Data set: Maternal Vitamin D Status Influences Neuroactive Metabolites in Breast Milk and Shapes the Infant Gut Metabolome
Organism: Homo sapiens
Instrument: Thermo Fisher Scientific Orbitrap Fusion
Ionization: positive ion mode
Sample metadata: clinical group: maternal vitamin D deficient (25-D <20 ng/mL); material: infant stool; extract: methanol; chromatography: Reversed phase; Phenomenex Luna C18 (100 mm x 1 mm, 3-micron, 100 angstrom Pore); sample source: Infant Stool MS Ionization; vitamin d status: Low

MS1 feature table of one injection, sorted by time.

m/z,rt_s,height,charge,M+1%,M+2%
591.498,2061,2.4e4,1,34,-
531.408,2061,2.4e4,1,36,-
517.296,2061,2.3e4,-,-,-
639.556,2061,2.1e4,1,41,-
380.236,2061,2.0e4,2,54,-
158.986,2061,2.0e4,-,-,-
613.480,2061,2.0e4,1,42,-
519.295,2061,1.8e4,-,-,-
416.373,2061,1.8e4,-,-,-
433.298,2061,1.7e4,-,-,-
641.571,2061,1.7e4,1,33,-
111.522,2064,2.4e4,-,-,-
144.982,2066,6.0e4,-,-,-
113.017,2067,1.8e4,-,-,-
136.022,2071,1.2e5,-,-,-
643.587,2071,6.0e4,1,46,7
547.439,2071,2.6e4,-,-,-
565.566,2071,1.9e4,-,-,-
380.237,2071,1.9e4,-,-,-
591.498,2071,1.9e4,1,38,-
338.342,2071,1.3e5,1,28,2
144.982,2071,8.4e4,-,-,-
207.018,2071,7.1e4,-,-,-
165.991,2071,5.9e4,1,5,-
641.478,2071,3.1e4,-,-,-
209.013,2071,2.8e4,-,-,-
409.272,2071,2.2e4,-,-,-
531.408,2071,1.5e4,-,-,-
136.022,2074,9.9e4,-,-,-
112.018,2075,1.1e5,-,-,-
136.022,2075,1.0e5,-,-,-
144.982,2076,8.7e4,-,-,-
136.022,2078,7.9e4,-,-,-
112.018,2080,1.3e5,-,-,-
124.087,2080,1.2e5,-,-,-
144.982,2080,9.8e4,-,-,-
146.980,2080,5.3e4,-,-,-
412.298,2082,1.6e4,-,-,-
100.510,2085,7.1e4,-,-,-
124.087,2085,1.2e5,-,-,-
